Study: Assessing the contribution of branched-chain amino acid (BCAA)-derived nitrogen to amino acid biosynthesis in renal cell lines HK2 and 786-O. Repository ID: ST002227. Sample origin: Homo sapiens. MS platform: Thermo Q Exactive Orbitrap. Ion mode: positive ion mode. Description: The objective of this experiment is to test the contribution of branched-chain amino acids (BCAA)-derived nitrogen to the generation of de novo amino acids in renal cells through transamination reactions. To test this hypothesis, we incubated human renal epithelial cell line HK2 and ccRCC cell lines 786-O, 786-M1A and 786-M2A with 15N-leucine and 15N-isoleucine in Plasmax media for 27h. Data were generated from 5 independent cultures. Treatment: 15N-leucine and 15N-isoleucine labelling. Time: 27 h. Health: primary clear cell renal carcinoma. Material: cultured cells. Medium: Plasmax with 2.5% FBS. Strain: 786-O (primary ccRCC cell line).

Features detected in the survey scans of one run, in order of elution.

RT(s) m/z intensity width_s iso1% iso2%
738 236.994 1.6e5 56 - -
738 250.987 1.4e5 62 - -
738 436.877 1.2e5 33 - -
738 199.179 9.4e4 140 - -
738 277.179 9.1e4 71 - -
738 293.944 8.7e4 19 - -
738 450.017 8.3e4 32 - -
738 300.982 8.1e4 30 - -
739 260.010 3.9e5 53 - -
739 316.960 3.0e5 33 - -
739 188.957 2.0e5 17 - -
739 203.006 2.0e5 56 - -
739 338.900 1.8e5 44 - -
739 414.882 8.8e4 37 - -
741 103.955 5.7e5 45 - -
741 187.998 1.2e5 44 - -
741 144.999 8.5e4 18 - -
741 122.060 8.5e4 100 - -
741 189.997 7.8e4 33 - -
741 534.853 7.8e4 18 - -
742 121.966 1.6e5 44 - -
742 144.977 1.1e5 24 - -
742 226.106 9.9e4 44 - -
742 602.762 9.2e4 43 - -
742 123.964 7.7e4 35 - -
742 144.973 7.6e4 14 - -
743 240.924 3.4e5 51 - -
743 145.979 1.6e5 42 - -
743 144.988 1.6e5 29 - -
743 144.963 1.0e5 20 - -
743 528.837 1.0e5 30 - -
743 217.987 9.6e4 53 - -
745 429.031 5.1e5 30 - -
745 264.158 1.5e5 75 - -
745 212.063 1.5e5 18 - -
746 391.283 5.0e5 397 - -
746 262.143 1.9e5 110 - -
746 198.112 1.3e5 152 - -
747 105.953 3.1e5 34 - -
747 406.004 2.7e5 10 - -
747 611.023 1.3e5 10 - -
747 228.122 1.3e5 67 - -
747 244.117 1.2e5 91 - -
747 665.036 9.9e4 10 - -
747 154.122 8.0e4 33 - -
748 589.042 3.6e5 11 29 -
748 212.126 1.9e5 9 - -
748 567.060 1.3e5 11 - -
748 174.112 8.8e4 128 - -
748 126.054 8.0e4 61 - -
750 134.044 3.2e5 11 - -
750 177.050 2.8e5 10 - -
750 423.031 1.7e5 13 - -
750 280.164 1.6e5 143 - -
750 212.060 9.1e4 13 - -
750 205.085 8.5e4 130 - -
750 178.047 8.1e4 9 - -
750 212.010 7.6e4 39 - -
751 289.255 2.2e5 109 - -
751 144.999 8.8e4 16 - -
751 135.041 8.3e4 11 - -
751 144.101 8.0e4 57 - -
752 260.196 5.8e5 13 - -
752 154.086 1.2e5 146 - -
752 180.101 1.1e5 87 - -
752 166.049 9.0e4 114 - -
753 277.198 2.0e5 114 - -
753 419.314 9.9e4 54 - -
753 162.112 9.1e4 14 - -
755 258.661 2.4e5 16 - -
756 556.835 9.6e4 54 - -
756 202.107 9.4e4 102 - -
756 261.199 8.0e4 11 - -
756 91.054 7.7e4 46 - -
757 177.957 1.3e5 56 - -
758 232.190 3.6e5 117 - -
758 190.957 1.9e5 45 - -
760 707.934 1.8e5 42 - -
760 176.037 1.4e5 10 - -
760 550.061 8.8e4 5 - -
760 670.777 8.4e4 45 - -
761 262.906 6.5e5 103 - -
761 380.856 2.5e5 63 - -
761 480.841 1.1e5 65 - -
763 706.792 9.7e5 38 35 -
763 619.318 8.8e5 31 - -
763 360.882 2.1e5 69 - -
763 712.003 9.8e4 9 - -
763 427.093 8.8e4 9 - -
765 617.820 1.0e6 26 106 -
765 706.649 7.1e5 31 69 -
765 706.366 6.9e5 28 - -
765 712.787 2.0e5 8 - -
765 549.397 1.3e5 5 - -
765 402.838 7.7e4 35 - -
766 707.362 1.0e6 34 - -
766 549.619 1.3e5 8 - -
766 261.036 1.3e5 10 - -
766 500.815 1.2e5 39 - -
766 549.509 7.7e4 11 - -
767 706.079 8.1e5 26 - -
767 705.936 5.9e5 31 - -
767 706.507 5.5e5 26 - -
767 617.695 4.1e5 34 - -
767 705.792 2.3e5 26 - -
767 458.859 1.6e5 59 - -
767 478.833 1.4e5 58 - -
767 283.018 1.1e5 10 - -
767 572.800 9.0e4 62 - -
768 706.222 7.3e5 35 - -
768 243.139 3.3e5 13 - -
768 484.274 1.5e5 11 - -
768 550.284 1.4e5 28 - -
768 212.062 9.1e4 11 - -
770 243.143 3.0e5 13 - -
771 305.097 2.5e5 10 - -
771 550.062 1.5e5 23 101 -
772 98.984 7.9e5 11 - -
772 306.093 9.5e4 8 - -
773 474.823 9.7e4 68 - -
773 127.111 8.5e4 128 - -
775 707.505 8.5e5 35 - -
775 382.864 2.4e5 88 - -
775 744.079 1.0e5 11 - -
775 263.086 9.8e4 9 - -
775 117.065 8.4e4 24 - -
776 276.195 9.0e5 236 - -
776 212.127 1.4e5 11 - -
777 156.101 1.1e5 141 - -
777 252.158 9.3e4 116 - -
778 190.049 1.8e5 133 - -
780 550.173 2.1e5 13 - -
780 132.065 8.9e4 99 - -
780 154.122 7.9e4 39 - -
781 260.221 2.4e5 104 - -
782 238.037 1.6e5 9 - -
784 98.984 7.6e5 13 - -
784 316.283 3.5e5 116 - -
784 619.693 1.6e5 31 - -
784 146.081 1.0e5 138 - -
784 300.890 7.8e4 13 - -
784 129.077 7.8e4 24 - -
785 746.095 3.2e5 11 58 -
785 251.174 2.0e5 126 - -
785 621.065 1.9e5 34 - -
785 175.143 1.8e5 14 - -
785 712.290 1.3e5 34 - -
785 712.148 1.2e5 10 - -
785 664.603 1.2e5 10 - -
785 712.219 1.2e5 34 - -
785 226.179 7.9e4 97 - -
786 711.930 2.3e5 11 - -
786 212.061 1.3e5 16 - -
786 160.075 1.1e5 30 - -
786 665.336 8.8e4 13 - -
787 713.073 1.6e5 19 - -
787 150.037 8.2e4 94 - -
789 212.079 1.2e5 29 - -
789 444.030 1.1e5 10 - -
789 176.091 9.6e4 102 - -
790 712.002 1.9e5 11 - -
790 101.107 1.6e5 165 - -
790 307.581 1.4e5 11 - -
790 213.159 9.6e4 109 - -
790 212.111 9.6e4 20 - -
790 261.159 8.7e4 120 - -
791 711.072 8.0e5 39 - -
791 621.690 4.5e5 20 - -
791 613.157 2.2e5 11 63 -
791 713.001 1.5e5 37 - -
791 711.861 9.6e4 13 - -
791 212.178 8.7e4 19 - -
792 162.075 1.2e5 107 - -
792 310.085 8.2e4 29 - -
794 307.082 2.4e5 15 - -
794 263.086 1.8e5 9 - -
794 212.126 1.8e5 26 - -
794 525.027 1.4e5 32 - -
794 111.044 9.3e4 111 - -
794 262.896 8.7e4 10 - -
794 270.180 7.6e4 39 - -
795 622.189 4.2e5 34 48 -
795 212.084 3.9e5 50 - -
795 709.644 3.6e5 33 - -
795 262.049 1.7e5 37 - -
795 249.071 1.7e5 9 - -
795 349.065 9.0e4 33 - -
796 621.441 4.2e5 30 107 -
796 713.145 1.4e5 30 - -
796 164.091 9.2e4 94 - -
796 317.287 8.7e4 100 - -
796 139.086 7.7e4 47 - -
797 98.984 7.5e5 19 - -
797 710.359 7.0e5 38 65 -
797 621.316 4.5e5 35 95 -
797 570.996 2.8e5 48 49 27
797 215.093 2.1e5 38 - -
797 712.715 1.1e5 13 - -
797 170.139 9.1e4 28 - -
797 125.037 7.7e4 35 - -
799 710.217 8.3e5 28 65 -
799 710.074 7.6e5 47 - -
799 621.566 4.8e5 25 91 -
799 212.108 1.5e5 47 - -
799 109.076 8.0e4 23 - -
799 530.983 7.7e4 10 - -
800 709.931 9.5e5 33 - -
800 709.788 7.3e5 40 - -
800 621.190 4.3e5 14 - -
800 622.439 3.5e5 16 - -
800 212.062 2.0e5 26 - -
800 529.968 1.7e5 43 55 -
800 111.080 7.7e4 53 - -
801 710.501 7.8e5 29 40 -
801 212.086 3.7e5 39 - -
801 204.153 1.9e5 15 - -
801 188.091 9.7e4 29 - -
801 117.065 8.3e4 18 - -
801 205.117 7.9e4 18 - -
802 270.147 1.3e5 35 - -
804 212.105 3.8e5 34 - -
804 141.090 1.1e5 138 - -
804 212.008 9.3e4 28 - -
804 404.024 8.5e4 28 - -
804 187.143 8.1e4 23 - -
805 710.786 1.0e6 29 - -
805 710.643 7.6e5 53 - -
805 622.564 2.8e5 25 - -
805 342.201 2.2e5 44 - -
805 139.050 1.8e5 149 - -
805 212.081 1.5e5 25 - -
805 142.086 1.1e5 72 - -
805 170.128 9.4e4 43 - -
806 712.146 2.7e5 6 - -
806 529.984 2.0e5 32 - -
806 248.090 1.2e5 39 - -
806 290.185 8.1e4 34 - -
807 155.117 1.0e5 129 - -
807 137.045 9.8e4 53 - -
807 235.153 9.2e4 136 - -
807 336.309 7.6e4 20 - -
809 710.929 9.3e5 39 - -
809 315.157 1.6e5 33 - -
809 164.127 1.2e5 89 - -
809 212.178 8.2e4 21 - -
809 327.027 8.2e4 45 - -
811 116.001 8.0e4 29 - -
813 137.058 5.9e5 30 - -
813 247.093 3.2e5 52 - -
814 134.117 1.4e5 128 - -
814 129.077 9.9e4 55 - -
814 712.931 9.8e4 19 - -
814 173.128 8.1e4 23 - -
815 215.015 1.2e5 18 - -
815 606.081 9.6e4 10 - -
816 215.163 1.3e5 124 - -
816 275.102 9.9e4 42 - -
816 712.502 9.0e4 9 - -
818 711.643 1.8e5 39 86 -
818 712.787 1.6e5 9 - -
819 712.717 1.5e5 16 - -
819 444.030 7.7e4 13 - -
820 714.970 1.1e5 9 - -
820 661.356 1.1e5 10 - -
820 166.064 8.5e4 35 - -
820 155.046 7.8e4 67 - -
821 150.037 8.3e4 25 - -
821 570.455 8.1e4 9 - -
821 150.127 8.0e4 11 - -
821 172.152 7.8e4 14 - -
823 137.059 7.1e5 5 - -
823 158.173 1.5e5 90 - -
823 88.050 1.1e5 33 - -
823 164.136 1.1e5 115 - -
824 98.984 7.3e5 8 - -
824 156.076 5.0e5 64 - -
824 177.054 2.5e5 196 - -
824 212.125 1.4e5 19 - -
824 302.146 1.3e5 35 - -
824 172.132 1.2e5 140 - -
824 188.127 1.1e5 115 - -
824 310.206 9.4e4 25 - -
824 432.067 8.3e4 44 - -
824 215.124 8.1e4 9 - -
824 124.041 7.9e4 25 - -
825 194.117 5.2e5 102 - -
825 661.279 1.8e5 6 - -
825 715.471 1.7e5 5 - -
825 306.092 1.5e5 9 - -
825 242.157 1.4e5 169 - -
825 116.106 1.4e5 37 - -
825 430.069 1.1e5 39 - -
825 177.111 8.1e4 26 - -
825 413.264 8.0e4 16 - -
826 712.295 1.2e5 8 - -
826 173.091 1.1e5 112 - -
826 92.070 9.9e4 82 - -
828 98.984 7.6e5 5 - -
828 714.471 1.2e5 11 - -
828 150.026 1.1e5 57 - -
829 716.219 5.6e5 9 - -
829 714.721 2.5e5 14 - -
829 310.234 2.0e5 26 - -
829 217.154 8.7e4 14 - -
830 715.886 8.7e5 6 57 -
830 622.189 4.8e5 13 - -
830 399.143 1.9e5 24 - -
830 107.070 1.6e5 67 - -
830 283.164 1.3e5 66 - -
831 716.052 9.5e5 8 - -
831 93.056 3.6e5 9 - -
831 706.078 2.3e5 14 - -
831 716.469 2.0e5 42 - -
831 661.124 1.8e5 15 - -
833 98.984 7.8e5 6 - -
833 715.636 3.4e5 13 71 -
833 110.060 2.2e5 20 - -
833 247.226 1.3e5 79 - -
833 78.033 8.5e4 13 - -
834 185.128 7.4e5 15 19 -
834 714.556 5.0e5 11 - -
834 660.896 4.2e5 11 - -
834 714.807 3.3e5 13 - -
834 250.037 2.9e5 13 - -
835 715.968 7.3e5 15 81 -
835 94.065 6.4e5 16 - -
835 502.000 5.5e5 30 - -
835 357.248 5.0e5 15 - -
835 715.719 3.2e5 25 - -
835 239.931 1.4e5 30 - -
835 122.046 1.4e5 10 - -
835 398.829 7.8e4 11 - -
836 298.186 7.7e5 15 11 -
836 137.048 4.0e5 9 - -
836 179.127 4.0e5 15 - -
836 88.112 2.6e5 49 - -
836 621.066 2.3e5 8 - -
836 222.169 2.1e5 47 - -
836 277.094 2.0e5 24 - -
836 237.169 1.4e5 8 - -
836 143.106 1.2e5 141 - -
838 618.693 4.8e5 6 - -
838 137.116 4.0e5 14 - -
838 714.640 3.9e5 10 - -
838 716.554 3.1e5 6 - -
838 618.321 2.2e5 14 - -
838 106.028 2.1e5 16 - -
838 136.939 2.0e5 15 - -
838 717.967 1.8e5 10 - -
839 137.083 7.3e5 16 - -
839 715.554 1.8e5 13 - -
839 707.506 1.3e5 11 - -
840 715.802 6.5e5 13 108 -
840 622.439 3.2e5 8 - -
840 93.056 3.2e5 6 - -
840 484.973 2.8e5 30 - -
840 610.181 2.1e5 72 - -
840 661.355 1.8e5 10 - -
840 139.049 1.7e5 18 - -
840 714.301 1.7e5 11 - -
840 619.443 1.4e5 6 - -
840 89.059 1.3e5 42 - -
840 114.055 1.3e5 9 - -
840 119.060 8.0e4 11 - -
843 598.066 3.3e5 10 31 -
843 621.315 2.4e5 20 - -
843 621.190 2.0e5 13 - -
843 422.034 1.5e5 8 - -
843 193.094 1.3e5 20 - -
843 284.196 1.2e5 10 - -
843 250.987 1.0e5 8 - -
843 103.086 8.1e4 11 - -
844 405.007 2.2e5 6 - -
844 212.105 1.8e5 35 - -
844 233.149 1.1e5 37 - -
844 168.122 1.1e5 195 - -
844 706.505 8.9e4 9 - -
844 176.091 8.5e4 10 - -
845 350.325 1.2e5 8 - -
845 252.002 1.1e5 37 - -
847 621.441 2.2e5 6 - -
847 335.156 1.2e5 204 - -
847 319.897 1.1e5 96 - -
848 130.159 2.8e5 50 - -
848 380.335 1.0e5 47 - -
848 570.455 7.6e4 33 - -
849 164.127 1.1e5 44 - -
849 512.414 8.8e4 42 - -
849 179.106 7.7e4 37 - -
850 660.972 2.8e5 13 - -
850 137.028 1.5e5 8 - -
850 468.388 1.0e5 36 - -
850 111.055 9.8e4 36 - -
850 86.096 9.5e4 40 - -
850 252.158 9.1e4 31 - -
850 203.006 8.6e4 40 - -
850 183.974 8.6e4 78 - -
850 432.066 8.4e4 10 - -
850 327.026 7.7e4 31 - -
852 98.984 8.3e5 13 - -
